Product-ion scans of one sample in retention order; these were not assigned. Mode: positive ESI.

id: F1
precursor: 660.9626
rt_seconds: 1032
peaks:
  165.164: 7
  180.041: 6
  221.228: 9
  261.257: 12
  279.268: 40
  280.269: 20
  281.283: 18
  297.277: 9
  395.254: 40
  396.258: 10
  520.516: 7
  521.492: 39
  522.495: 20
  617.489: 100
  618.492: 43
  619.498: 10
  650.511: 26
  651.512: 15

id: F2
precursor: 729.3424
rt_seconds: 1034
peaks:
  207.213: 6
  266.247: 9
  285.258: 23
  302.285: 16
  303.287: 9
  362.304: 10
  364.321: 27
  365.325: 8
  547.505: 10
  550.499: 12
  568.507: 22
  570.523: 42
  571.528: 23
  586.518: 46
  587.522: 19
  588.533: 100
  589.538: 43
  590.545: 19

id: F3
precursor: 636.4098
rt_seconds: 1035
peaks:
  180.043: 11
  255.270: 9
  267.266: 8
  269.284: 100
  270.289: 24
  285.279: 30
  286.281: 11
  325.182: 8
  327.181: 27
  365.245: 7
  383.256: 15
  495.475: 31
  495.512: 16
  496.479: 14
  591.473: 13
  593.490: 60
  594.491: 24
  634.515: 8

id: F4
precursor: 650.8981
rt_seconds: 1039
peaks:
  268.264: 6
  269.267: 3
  383.256: 6
  509.491: 100
  510.494: 38
  511.498: 11

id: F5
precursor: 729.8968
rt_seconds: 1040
peaks:
  207.211: 6
  266.248: 7
  285.257: 20
  286.263: 6
  302.283: 15
  303.291: 5
  362.302: 10
  364.320: 21
  421.222: 6
  568.505: 7
  570.523: 49
  571.527: 16
  586.519: 44
  586.551: 7
  587.519: 18
  588.533: 100
  589.538: 40
  590.539: 8

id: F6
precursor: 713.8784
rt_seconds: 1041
peaks:
  267.268: 5
  285.256: 16
  302.284: 17
  303.288: 5
  304.300: 5
  341.305: 5
  348.324: 16
  554.528: 58
  555.532: 19
  556.533: 5
  572.539: 100
  573.541: 46
  574.520: 8
  574.545: 10
  650.511: 9
  652.501: 5
  660.533: 4
  695.545: 6

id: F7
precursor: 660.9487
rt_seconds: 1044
peaks:
  221.225: 7
  261.259: 12
  263.273: 10
  279.267: 54
  280.273: 14
  281.283: 11
  297.279: 11
  377.250: 8
  387.278: 6
  395.254: 52
  396.258: 8
  519.510: 7
  521.491: 35
  522.493: 19
  566.930: 9
  617.488: 100
  618.492: 48
  650.514: 6

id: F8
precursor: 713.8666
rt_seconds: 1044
peaks:
  207.211: 9
  267.268: 4
  285.258: 13
  302.283: 17
  304.300: 5
  341.306: 10
  348.326: 20
  554.529: 44
  555.531: 21
  556.534: 5
  558.519: 4
  572.539: 100
  573.542: 42
  574.545: 11
  576.532: 5
  652.506: 5
  653.506: 5
  695.546: 6

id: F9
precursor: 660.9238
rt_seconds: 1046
peaks:
  173.023: 7
  179.179: 9
  261.258: 11
  263.273: 13
  279.268: 24
  281.284: 9
  297.279: 10
  301.136: 7
  377.247: 9
  395.255: 41
  396.259: 9
  521.491: 38
  522.495: 12
  617.489: 100
  618.492: 37
  619.492: 8
  650.508: 10
  651.513: 8

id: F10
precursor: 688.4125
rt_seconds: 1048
peaks:
  263.238: 4
  305.285: 6
  306.276: 7
  307.279: 5
  395.253: 7
  480.208: 4
  531.478: 5
  547.464: 4
  547.506: 100
  548.511: 44
  549.514: 11
  643.506: 7
  650.510: 20
  651.515: 5
  660.530: 13
  661.536: 5
  674.519: 4
  686.542: 6

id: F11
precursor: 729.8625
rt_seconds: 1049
peaks:
  285.258: 22
  286.262: 10
  302.283: 12
  364.322: 19
  365.322: 7
  552.508: 10
  568.511: 11
  569.510: 7
  570.523: 33
  571.524: 12
  586.519: 24
  587.521: 13
  588.534: 100
  589.535: 45
  590.544: 9
  591.550: 5
  726.583: 7
  727.585: 9

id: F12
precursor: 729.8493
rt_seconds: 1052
peaks:
  208.214: 7
  285.256: 30
  302.285: 19
  304.300: 7
  362.305: 10
  364.320: 16
  550.498: 7
  568.509: 12
  569.508: 7
  570.523: 60
  571.527: 20
  586.519: 21
  587.521: 12
  588.533: 100
  589.536: 44
  590.544: 14
  668.500: 7
  726.579: 8

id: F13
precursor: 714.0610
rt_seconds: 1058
peaks:
  207.211: 6
  270.279: 4
  285.258: 16
  302.283: 19
  303.288: 4
  304.299: 5
  348.326: 20
  349.329: 6
  554.527: 45
  555.531: 19
  556.533: 5
  572.539: 100
  573.542: 43
  574.545: 10
  576.536: 4
  586.516: 4
  652.505: 4
  695.545: 5

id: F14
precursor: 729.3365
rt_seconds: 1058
peaks:
  250.143: 7
  285.257: 11
  286.260: 3
  302.284: 5
  364.319: 12
  365.325: 5
  568.504: 7
  569.518: 4
  570.523: 20
  571.527: 10
  572.536: 3
  586.517: 12
  587.522: 4
  588.534: 56
  589.539: 21
  590.542: 5
  726.581: 100
  727.583: 92

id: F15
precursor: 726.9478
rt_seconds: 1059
peaks:
  196.097: 7
  207.214: 7
  250.143: 31
  251.147: 6
  285.258: 20
  302.285: 18
  362.306: 8
  364.320: 18
  566.525: 10
  568.507: 7
  570.524: 41
  571.525: 7
  572.530: 6
  584.537: 7
  586.515: 26
  587.521: 19
  588.533: 100
  589.538: 36

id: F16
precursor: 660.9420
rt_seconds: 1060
peaks:
  173.021: 8
  191.180: 9
  261.258: 9
  263.272: 13
  279.269: 36
  280.271: 15
  297.278: 8
  377.243: 7
  395.255: 36
  396.259: 9
  521.490: 30
  522.493: 11
  617.488: 100
  618.493: 40
  619.491: 12
  620.505: 7
  650.516: 18
  651.515: 9

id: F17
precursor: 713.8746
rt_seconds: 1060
peaks:
  207.211: 8
  270.278: 6
  285.258: 11
  302.284: 17
  303.287: 4
  348.326: 20
  349.330: 6
  554.529: 48
  555.531: 24
  556.532: 4
  572.539: 100
  573.540: 43
  574.545: 11
  576.534: 5
  586.518: 6
  587.520: 4
  652.505: 5
  695.544: 7

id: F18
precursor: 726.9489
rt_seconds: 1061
peaks:
  207.210: 13
  250.145: 22
  251.146: 9
  285.257: 32
  302.284: 26
  364.320: 27
  365.327: 7
  568.510: 18
  570.525: 58
  571.529: 16
  572.539: 14
  573.542: 12
  584.539: 7
  586.515: 33
  587.521: 12
  588.534: 100
  589.537: 40
  590.548: 10

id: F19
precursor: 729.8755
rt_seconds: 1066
peaks:
  285.257: 21
  286.263: 10
  287.264: 6
  302.284: 14
  364.320: 13
  365.323: 8
  552.507: 8
  568.506: 9
  570.521: 46
  571.525: 16
  572.528: 6
  586.516: 19
  587.521: 11
  588.532: 100
  589.536: 38
  590.541: 11
  591.539: 5
  726.583: 5

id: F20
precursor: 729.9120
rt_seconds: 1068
peaks:
  207.210: 7
  285.257: 18
  302.284: 14
  364.319: 19
  509.493: 9
  510.493: 8
  568.504: 5
  569.517: 4
  570.523: 25
  571.527: 21
  572.533: 6
  586.521: 11
  587.520: 8
  588.533: 100
  589.537: 34
  590.539: 7
  591.546: 5
  727.579: 4

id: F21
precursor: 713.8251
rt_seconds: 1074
peaks:
  207.212: 6
  285.257: 14
  286.260: 6
  302.284: 14
  303.288: 5
  304.294: 5
  348.326: 19
  349.329: 4
  554.488: 4
  554.528: 41
  555.531: 25
  556.537: 5
  572.539: 100
  573.541: 45
  574.545: 9
  576.534: 7
  652.503: 4
  695.547: 5

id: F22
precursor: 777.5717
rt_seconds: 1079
peaks:
  283.242: 10
  300.267: 6
  318.276: 13
  319.281: 7
  568.506: 21
  569.513: 13
  586.517: 69
  587.521: 43
  588.523: 11
  601.534: 5
  604.528: 100
  605.532: 60
  606.537: 14
  616.522: 5
  618.542: 8
  634.498: 5
  727.538: 5
  774.573: 5

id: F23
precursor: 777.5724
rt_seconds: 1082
peaks:
  283.242: 8
  301.253: 9
  318.279: 16
  551.470: 6
  568.510: 18
  569.511: 19
  570.517: 7
  584.501: 12
  586.517: 77
  587.521: 28
  588.529: 13
  598.518: 7
  604.528: 100
  605.532: 41
  606.537: 25
  616.525: 11
  709.532: 7
  727.540: 13

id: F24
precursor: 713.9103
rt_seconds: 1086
peaks:
  285.256: 12
  286.260: 4
  302.283: 18
  348.325: 15
  349.329: 6
  554.527: 49
  555.532: 20
  556.537: 6
  557.493: 6
  572.539: 100
  573.483: 5
  573.542: 44
  574.513: 5
  574.544: 12
  650.509: 5
  652.506: 5
  660.524: 4
  695.542: 7

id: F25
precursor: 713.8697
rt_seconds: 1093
peaks:
  207.212: 4
  285.257: 13
  286.261: 4
  302.284: 25
  303.285: 6
  304.299: 4
  348.326: 16
  349.328: 8
  554.528: 45
  555.530: 22
  556.536: 5
  572.538: 100
  573.541: 44
  574.548: 11
  575.503: 5
  576.534: 6
  652.513: 4
  695.547: 5

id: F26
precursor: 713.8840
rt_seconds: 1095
peaks:
  207.210: 5
  239.237: 5
  285.258: 14
  302.284: 14
  303.288: 4
  304.300: 6
  348.324: 23
  349.330: 4
  554.527: 39
  555.531: 15
  556.536: 5
  572.539: 100
  573.541: 49
  574.547: 13
  575.504: 5
  575.548: 5
  576.535: 6
  695.544: 4

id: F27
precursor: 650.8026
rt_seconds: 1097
peaks:
  268.265: 8
  383.253: 4
  509.492: 100
  510.495: 45
  511.501: 10
  512.496: 3

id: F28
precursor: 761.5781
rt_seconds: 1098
peaks:
  205.194: 6
  283.243: 6
  300.269: 8
  318.280: 10
  464.367: 6
  552.513: 16
  553.519: 7
  570.522: 97
  571.527: 46
  572.530: 11
  585.542: 6
  588.533: 100
  589.536: 55
  590.540: 15
  602.514: 14
  620.521: 10
  668.500: 6
  711.546: 9

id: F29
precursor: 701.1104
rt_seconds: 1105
peaks:
  277.213: 6
  279.265: 7
  280.262: 7
  304.299: 40
  334.312: 24
  335.313: 10
  542.528: 59
  543.528: 12
  558.525: 8
  559.508: 47
  560.538: 100
  561.484: 8
  561.537: 39
  562.522: 10
  562.545: 19
  563.500: 6
  640.508: 10
  683.542: 7

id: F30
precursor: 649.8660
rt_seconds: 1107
peaks:
  180.042: 4
  211.241: 4
  268.264: 5
  269.282: 16
  270.287: 5
  279.269: 5
  285.280: 6
  299.259: 3
  365.246: 4
  383.253: 6
  395.257: 4
  507.509: 3
  509.491: 100
  510.495: 36
  511.499: 9
  605.488: 14
  606.492: 6
  617.486: 4

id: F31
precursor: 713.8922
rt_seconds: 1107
peaks:
  207.211: 5
  270.278: 4
  285.257: 11
  302.285: 14
  304.299: 6
  348.325: 13
  349.330: 6
  509.492: 9
  510.497: 6
  554.527: 36
  555.530: 17
  556.534: 5
  572.538: 100
  573.541: 36
  574.550: 15
  575.496: 4
  576.537: 7
  695.542: 7

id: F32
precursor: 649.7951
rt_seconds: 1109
peaks:
  207.210: 3
  268.264: 8
  269.284: 12
  270.287: 3
  279.267: 10
  283.265: 5
  285.279: 8
  297.283: 6
  383.255: 8
  384.261: 3
  395.255: 5
  509.492: 100
  510.495: 37
  511.495: 10
  605.487: 28
  606.491: 7

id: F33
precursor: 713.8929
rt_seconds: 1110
peaks:
  207.211: 9
  285.258: 14
  302.283: 21
  303.287: 5
  304.298: 5
  348.326: 19
  349.330: 12
  509.487: 5
  554.527: 53
  555.530: 25
  556.536: 6
  572.539: 100
  573.541: 47
  574.549: 13
  575.498: 6
  576.503: 6
  576.533: 7
  588.533: 6

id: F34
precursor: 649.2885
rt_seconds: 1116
peaks:
  268.264: 9
  269.283: 40
  270.286: 5
  279.269: 12
  280.271: 5
  285.279: 13
  383.254: 11
  395.253: 9
  507.515: 6
  508.514: 5
  509.491: 100
  510.494: 38
  511.500: 6
  579.471: 6
  580.478: 4
  605.488: 38
  606.491: 18
  607.492: 6

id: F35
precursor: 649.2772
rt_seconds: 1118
peaks:
  207.212: 4
  243.235: 5
  268.263: 9
  269.283: 30
  270.289: 9
  279.266: 17
  285.279: 15
  383.253: 8
  395.253: 8
  507.513: 5
  509.492: 100
  510.493: 44
  511.500: 7
  605.487: 29
  606.490: 12
  607.498: 7
  622.513: 7
  623.518: 4

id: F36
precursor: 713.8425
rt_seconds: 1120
peaks:
  207.210: 10
  270.277: 7
  285.257: 11
  302.284: 30
  303.287: 6
  348.324: 19
  554.527: 45
  555.531: 19
  556.532: 5
  572.539: 100
  573.541: 33
  574.522: 8
  574.549: 13
  575.516: 4
  576.530: 7
  588.532: 7
  652.503: 5
  695.547: 5

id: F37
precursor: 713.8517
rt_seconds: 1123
peaks:
  207.213: 10
  270.277: 5
  285.257: 13
  302.283: 15
  348.324: 20
  349.327: 6
  554.528: 48
  555.531: 22
  556.505: 6
  556.538: 9
  559.508: 5
  571.468: 5
  572.500: 10
  572.538: 100
  573.541: 34
  574.550: 16
  587.523: 5
  695.548: 8

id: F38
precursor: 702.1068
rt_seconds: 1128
peaks:
  223.064: 18
  281.050: 25
  297.080: 13
  304.299: 27
  334.309: 18
  341.017: 32
  355.069: 63
  356.072: 18
  371.099: 30
  372.104: 12
  429.086: 17
  542.529: 50
  543.532: 26
  559.505: 52
  560.511: 31
  560.537: 64
  561.523: 100
  562.524: 35

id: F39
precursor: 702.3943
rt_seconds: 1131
peaks:
  223.062: 30
  266.999: 24
  281.052: 32
  304.299: 32
  334.310: 27
  341.018: 43
  355.069: 100
  356.070: 30
  357.069: 17
  371.100: 37
  429.085: 31
  430.089: 17
  542.527: 61
  543.531: 26
  559.505: 62
  560.537: 76
  561.524: 82
  562.525: 44

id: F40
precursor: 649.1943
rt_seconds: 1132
peaks:
  211.241: 6
  263.272: 8
  268.265: 16
  269.284: 33
  270.286: 7
  271.262: 8
  279.267: 21
  280.262: 7
  285.279: 12
  297.273: 8
  365.244: 6
  366.246: 8
  383.256: 20
  509.491: 100
  510.494: 36
  579.475: 8
  605.487: 40
  606.495: 17

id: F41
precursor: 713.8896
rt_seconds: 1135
peaks:
  207.209: 7
  263.236: 7
  285.258: 16
  302.284: 13
  304.300: 11
  337.272: 9
  348.325: 13
  552.475: 7
  554.528: 44
  555.529: 18
  556.540: 7
  570.486: 17
  571.490: 14
  572.538: 100
  573.539: 40
  574.549: 19
  575.503: 18
  576.506: 11

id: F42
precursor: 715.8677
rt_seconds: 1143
peaks:
  263.236: 12
  285.257: 19
  302.283: 10
  305.301: 11
  337.273: 12
  348.325: 13
  553.480: 7
  554.529: 42
  555.532: 14
  556.540: 18
  557.491: 8
  571.490: 15
  572.537: 100
  573.539: 65
  574.553: 47
  575.499: 48
  576.508: 29
  695.544: 8

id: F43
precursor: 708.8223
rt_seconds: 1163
peaks:
  348.326: 7
  439.201: 7
  440.201: 8
  495.265: 58
  496.269: 19
  551.326: 90
  552.329: 39
  553.335: 11
  564.508: 6
  572.533: 11
  574.556: 9
  607.389: 99
  608.392: 32
  609.400: 16
  663.451: 100
  664.456: 52
  665.457: 16
  666.463: 6

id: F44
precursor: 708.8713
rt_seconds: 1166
peaks:
  440.205: 5
  495.265: 45
  496.267: 18
  497.272: 5
  551.326: 83
  552.329: 33
  553.332: 8
  556.542: 5
  572.535: 5
  607.389: 98
  608.393: 49
  609.395: 15
  636.524: 7
  650.506: 6
  663.452: 100
  664.455: 48
  665.457: 10
  685.435: 6

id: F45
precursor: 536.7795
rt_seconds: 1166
peaks:
  280.263: 32
  281.267: 8
  282.279: 100
  283.282: 30
  298.273: 7
  299.274: 4
  300.289: 34
  301.292: 10

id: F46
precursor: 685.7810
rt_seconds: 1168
peaks:
  536.507: 46
  543.476: 31
  544.479: 30
  547.507: 100
  558.489: 49
  609.395: 39
  623.520: 33
  647.478: 37
  648.552: 40
  657.037: 36
  660.521: 37
  663.452: 28
  680.475: 40
  681.484: 37

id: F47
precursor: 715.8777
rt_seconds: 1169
peaks:
  263.236: 7
  304.298: 38
  305.299: 8
  339.289: 15
  348.326: 25
  349.327: 7
  554.528: 7
  556.542: 61
  557.546: 25
  572.539: 13
  574.554: 100
  575.502: 21
  575.557: 39
  576.503: 10
  576.563: 9
  654.518: 7
  685.437: 8
  698.562: 9

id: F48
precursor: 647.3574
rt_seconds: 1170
peaks:
  269.285: 18
  280.261: 8
  323.292: 10
  505.459: 100
  506.463: 49
  507.467: 9
  509.492: 24
  510.486: 5
  574.552: 10
  575.554: 5
  601.456: 9
  605.488: 12
  606.502: 8
  645.500: 5

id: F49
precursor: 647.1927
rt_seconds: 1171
peaks:
  252.232: 5
  280.263: 9
  297.273: 5
  323.293: 9
  383.255: 6
  505.461: 100
  506.463: 57
  507.465: 6
  509.491: 19
  510.501: 5
  536.500: 8
  601.460: 6
  603.465: 5
  603.753: 6
  605.488: 12
  644.498: 5
  645.476: 5
  645.499: 5

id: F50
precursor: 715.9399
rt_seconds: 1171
peaks:
  287.272: 10
  304.299: 37
  305.303: 11
  339.289: 14
  348.324: 27
  349.329: 19
  554.524: 9
  556.545: 63
  557.546: 31
  558.552: 11
  572.538: 11
  574.552: 100
  575.502: 34
  575.556: 43
  576.508: 16
  576.559: 16
  654.522: 10
  697.565: 11

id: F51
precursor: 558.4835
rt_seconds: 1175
peaks:
  308.292: 5
  558.483: 100

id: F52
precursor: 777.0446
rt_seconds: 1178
peaks:
  223.065: 25
  266.997: 21
  281.051: 56
  282.051: 11
  297.083: 13
  341.017: 39
  342.019: 19
  355.069: 100
  356.070: 37
  357.068: 26
  359.027: 11
  371.100: 38
  372.102: 23
  373.095: 14
  415.038: 17
  429.087: 24
  430.088: 13
  445.118: 13

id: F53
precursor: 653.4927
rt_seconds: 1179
peaks:
  323.293: 4
  509.490: 13
  510.495: 8
  653.495: 100

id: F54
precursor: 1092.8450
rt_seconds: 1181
peaks:
  291.270: 4
  309.278: 100
  310.281: 20
  335.295: 6
  353.304: 4
  441.349: 5
  550.454: 7
  558.476: 4
  561.522: 6
  573.522: 8
  575.464: 4
  726.483: 4
  761.986: 4
  842.322: 4
  873.696: 5
  925.159: 5
  939.771: 5
  1092.852: 46

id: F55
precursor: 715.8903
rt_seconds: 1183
peaks:
  270.279: 7
  304.300: 48
  305.303: 12
  339.287: 7
  348.325: 32
  349.328: 7
  554.489: 7
  554.537: 6
  556.542: 65
  557.548: 30
  572.535: 10
  573.535: 6
  574.554: 100
  575.499: 15
  575.555: 26
  576.500: 8
  576.559: 9
  577.509: 6

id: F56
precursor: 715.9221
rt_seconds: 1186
peaks:
  294.275: 8
  304.299: 51
  305.303: 10
  348.325: 37
  349.330: 9
  395.257: 8
  505.458: 6
  556.544: 68
  557.548: 21
  558.552: 7
  572.500: 8
  572.537: 11
  573.540: 8
  574.553: 100
  575.504: 19
  575.555: 52
  576.560: 12
  697.557: 7

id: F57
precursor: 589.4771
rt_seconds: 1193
peaks:
  173.135: 5
  247.241: 4
  270.279: 9
  285.258: 6
  302.285: 7
  303.265: 4
  303.285: 3
  364.320: 4
  575.460: 5
  587.461: 18
  587.531: 3
  589.478: 100

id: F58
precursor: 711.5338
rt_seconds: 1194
peaks:
  304.300: 8
  348.284: 3
  348.324: 9
  551.330: 3
  554.493: 3
  554.533: 3
  555.526: 3
  556.544: 22
  557.544: 4
  572.500: 8
  572.538: 8
  573.505: 4
  573.538: 4
  574.553: 32
  575.500: 4
  575.560: 4
  697.559: 4
  711.536: 100

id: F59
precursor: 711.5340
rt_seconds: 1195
peaks:
  285.256: 3
  302.285: 3
  304.299: 8
  348.327: 7
  551.333: 4
  552.327: 3
  556.542: 13
  557.547: 4
  572.502: 6
  572.532: 10
  573.504: 7
  574.552: 39
  575.558: 8
  634.481: 3
  636.527: 5
  672.493: 8
  697.570: 3
  711.536: 100

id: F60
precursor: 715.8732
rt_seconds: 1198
peaks:
  287.272: 6
  304.299: 41
  305.302: 9
  348.325: 31
  349.329: 6
  554.494: 6
  556.542: 52
  557.544: 23
  572.503: 11
  572.539: 9
  573.502: 10
  574.554: 100
  575.501: 9
  575.558: 42
  576.559: 9
  697.560: 6
  712.536: 15
  713.540: 8

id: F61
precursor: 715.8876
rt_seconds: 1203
peaks:
  270.279: 7
  285.256: 7
  294.277: 7
  304.300: 39
  305.304: 11
  348.325: 25
  531.477: 9
  532.480: 8
  556.542: 66
  557.547: 22
  572.500: 12
  572.539: 10
  573.539: 8
  574.554: 100
  575.504: 7
  575.556: 46
  576.560: 13
  712.545: 8

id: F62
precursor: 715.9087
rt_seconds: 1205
peaks:
  285.257: 8
  304.299: 32
  305.303: 11
  348.325: 29
  554.483: 5
  556.543: 56
  557.548: 29
  558.553: 7
  572.500: 9
  572.536: 12
  573.511: 7
  574.554: 100
  575.558: 47
  576.563: 6
  637.535: 5
  654.518: 10
  672.487: 5
  697.565: 11

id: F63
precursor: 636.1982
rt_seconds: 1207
peaks:
  211.241: 8
  251.235: 7
  268.262: 8
  269.284: 58
  270.287: 11
  285.278: 18
  286.278: 5
  365.244: 7
  379.331: 5
  383.254: 13
  411.261: 7
  493.458: 100
  494.463: 47
  495.465: 7
  495.510: 9
  575.545: 6
  593.490: 38
  594.492: 21

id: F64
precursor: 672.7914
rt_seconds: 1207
peaks:
  278.249: 9
  306.279: 7
  311.254: 6
  395.317: 4
  493.460: 4
  531.476: 100
  532.478: 46
  533.486: 10
  593.484: 5

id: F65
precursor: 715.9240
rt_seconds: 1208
peaks:
  294.278: 6
  302.287: 7
  304.299: 38
  305.303: 11
  348.325: 26
  349.329: 14
  531.477: 9
  556.542: 49
  557.547: 32
  558.548: 6
  572.501: 5
  572.538: 9
  574.553: 100
  575.557: 40
  576.564: 5
  654.521: 5
  697.561: 8
  698.556: 6

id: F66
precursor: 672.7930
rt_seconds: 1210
peaks:
  278.245: 7
  279.264: 6
  280.266: 4
  306.277: 5
  493.462: 4
  531.476: 100
  532.479: 37
  533.484: 14
  534.491: 6
  593.488: 5
  627.469: 4

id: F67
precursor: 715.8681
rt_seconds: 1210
peaks:
  286.260: 5
  294.278: 6
  302.282: 9
  304.298: 39
  348.324: 30
  554.527: 6
  555.493: 6
  556.543: 53
  557.545: 19
  572.501: 13
  572.538: 10
  573.505: 5
  574.553: 100
  575.556: 46
  576.560: 11
  654.521: 6
  697.554: 6
  698.568: 4

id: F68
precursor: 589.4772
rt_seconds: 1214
peaks:
  311.255: 4
  587.497: 4
  587.534: 8
  589.478: 100

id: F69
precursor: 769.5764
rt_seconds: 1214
peaks:
  589.479: 8
  675.997: 5
  769.580: 100

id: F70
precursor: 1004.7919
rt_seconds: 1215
peaks:
  249.212: 5
  309.278: 100
  310.282: 26
  311.284: 6
  353.303: 8
  769.582: 4
  885.929: 3
  1004.797: 29

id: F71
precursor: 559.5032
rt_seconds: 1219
peaks:
  237.485: 4
  365.258: 4
  366.262: 7
  559.505: 100

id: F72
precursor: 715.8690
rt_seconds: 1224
peaks:
  304.300: 35
  305.302: 9
  348.288: 5
  348.325: 33
  349.329: 7
  554.491: 4
  554.532: 6
  555.497: 5
  556.543: 60
  557.549: 31
  572.501: 10
  572.538: 12
  573.535: 6
  574.554: 100
  575.555: 46
  576.560: 9
  654.522: 12
  697.560: 8

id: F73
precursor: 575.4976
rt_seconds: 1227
peaks:
  304.300: 5
  322.309: 7
  325.318: 5
  326.316: 3
  556.542: 4
  573.484: 8
  575.500: 100

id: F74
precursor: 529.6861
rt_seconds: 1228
peaks:
  275.198: 100
  276.202: 25
  277.212: 12
  278.220: 9

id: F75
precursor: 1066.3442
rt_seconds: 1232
peaks:
  275.199: 29
  276.201: 6
  277.214: 7
  529.422: 43
  530.425: 17
  531.428: 5
  533.487: 7
  559.505: 100
  560.508: 35
  561.509: 9

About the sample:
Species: Sorangium cellulosum
Acquired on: maXis 4G
Study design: Method development for SPL-MS2, a data acquisition approach for LC-MS2 of myxobacterial extracts, compared with standard auto-MS2. Two Sorangium cellulosum strains were grown in several media, and extracts pooled from three biological replicates were measured in technical triplicate, together with medium blanks.
Run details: medium: P medium; extract: culture extract; method: auto-MS2; strain: So ceGT47
Study: Sorangium cellulosum So ce38 and So ceGT47, various media, auto-MS2 and SPL-MS2
Accession: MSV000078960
